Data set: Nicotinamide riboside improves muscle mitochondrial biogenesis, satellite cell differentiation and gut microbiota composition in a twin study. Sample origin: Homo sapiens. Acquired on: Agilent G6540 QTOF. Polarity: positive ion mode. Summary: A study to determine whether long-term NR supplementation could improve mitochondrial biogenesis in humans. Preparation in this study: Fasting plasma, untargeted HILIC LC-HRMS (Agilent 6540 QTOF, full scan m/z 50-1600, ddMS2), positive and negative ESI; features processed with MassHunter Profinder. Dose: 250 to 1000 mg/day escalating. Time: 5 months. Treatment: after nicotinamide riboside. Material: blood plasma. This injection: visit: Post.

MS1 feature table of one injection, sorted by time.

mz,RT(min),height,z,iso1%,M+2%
302.020,6.47,8.8e2,-,-,-
1058.005,6.47,7.2e2,-,-,-
1076.978,6.47,6.1e2,-,-,-
1237.993,6.47,5.5e2,-,-,-
1381.037,6.47,5.1e2,-,-,-
1422.993,6.47,4.5e2,-,-,-
195.185,6.47,4.4e2,-,-,-
789.989,6.47,4.3e2,-,-,-
746.947,6.47,4.0e2,-,-,-
1059.008,6.48,1.3e3,-,-,-
232.014,6.48,1.2e3,-,-,-
1091.947,6.48,1.1e3,-,-,-
109.076,6.48,1.0e3,-,-,-
273.042,6.48,5.5e2,-,-,-
316.321,6.48,5.4e2,-,-,-
571.460,6.48,5.1e2,-,-,-
213.195,6.48,4.2e2,-,-,-
516.102,6.49,5.8e2,-,-,-
1075.977,6.49,4.7e2,-,-,-
196.125,6.49,4.3e2,-,-,-
1427.999,6.49,4.1e2,1,88,-
381.985,6.50,7.8e2,-,-,-
786.956,6.50,7.2e2,-,-,-
184.144,6.50,5.5e2,-,-,-
1113.934,6.50,4.6e2,-,-,-
377.330,6.50,4.3e2,-,-,-
487.948,6.51,1.0e3,-,-,-
370.003,6.51,8.4e2,-,-,-
174.125,6.51,5.2e2,-,-,-
193.144,6.51,4.9e2,-,-,-
788.957,6.51,4.2e2,-,-,-
157.134,6.51,4.2e2,-,-,-
395.357,6.52,6.5e2,-,-,-
468.091,6.52,5.5e2,-,-,-
712.003,6.52,5.3e2,-,-,-
288.157,6.53,6.7e2,-,-,-
520.116,6.53,4.6e2,-,-,-
453.396,6.53,4.6e2,-,-,-
1426.992,6.53,4.6e2,-,-,-
867.113,6.55,2.0e3,1,87,-
113.071,6.55,1.9e3,-,-,-
70.065,6.55,1.1e3,-,-,-
890.101,6.55,1.0e3,-,-,-
115.086,6.55,7.2e2,-,-,-
146.080,6.55,6.2e2,-,-,-
566.077,6.55,5.7e2,-,-,-
494.068,6.55,5.4e2,-,-,-
279.158,6.55,4.7e2,-,-,-
103.050,6.55,3.8e2,-,-,-
1103.968,6.55,3.8e2,-,-,-
543.087,6.56,1.1e3,-,-,-
889.096,6.56,9.9e2,-,-,-
116.071,6.56,9.3e2,-,-,-
199.141,6.56,5.3e2,-,-,-
912.081,6.56,4.7e2,-,-,-
251.185,6.56,4.6e2,-,-,-
469.396,6.56,4.3e2,-,-,-
428.384,6.56,3.9e2,-,-,-
264.120,6.57,1.9e3,-,-,-
219.098,6.57,1.9e3,-,-,-
157.061,6.57,7.4e2,-,-,-
1080.988,6.57,5.1e2,-,-,-
164.091,6.59,1.3e3,-,-,-
382.992,6.59,6.8e2,-,-,-
1081.997,6.59,6.5e2,-,-,-
196.060,6.59,4.9e2,-,-,-
488.948,6.59,4.7e2,-,-,-
384.975,6.59,4.2e2,-,-,-
369.999,6.60,7.7e2,-,-,-
389.972,6.60,7.5e2,-,-,-
317.055,6.60,5.3e2,-,-,-
707.491,6.60,4.7e2,-,-,-
367.992,6.61,1.7e3,-,-,-
390.981,6.61,9.2e2,-,-,-
227.176,6.61,6.3e2,-,-,-
150.126,6.61,3.8e2,-,-,-
628.500,6.61,3.7e2,-,-,-
364.341,6.62,7.2e2,-,-,-
220.100,6.62,5.9e2,-,-,-
428.337,6.62,5.7e2,-,-,-
225.134,6.62,4.8e2,-,-,-
537.535,6.63,8.6e2,1,51,-
358.092,6.63,4.7e2,-,-,-
235.130,6.64,4.2e2,-,-,-
336.319,6.65,7.0e2,-,-,-
199.129,6.65,6.6e2,-,-,-
565.566,6.65,6.2e2,-,-,-
181.170,6.65,5.3e2,-,-,-
709.513,6.65,3.9e2,-,-,-
665.457,6.65,3.8e2,-,-,-
384.402,6.66,4.6e2,-,-,-
746.961,6.67,8.8e2,1,56,-
226.180,6.67,7.6e2,-,-,-
225.130,6.67,6.2e2,-,-,-
162.114,6.67,5.4e2,-,-,-
168.123,6.67,5.0e2,-,-,-
497.425,6.67,4.4e2,-,-,-
728.981,6.67,4.0e2,-,-,-
468.389,6.68,1.3e3,-,-,-
384.347,6.69,8.9e2,-,-,-
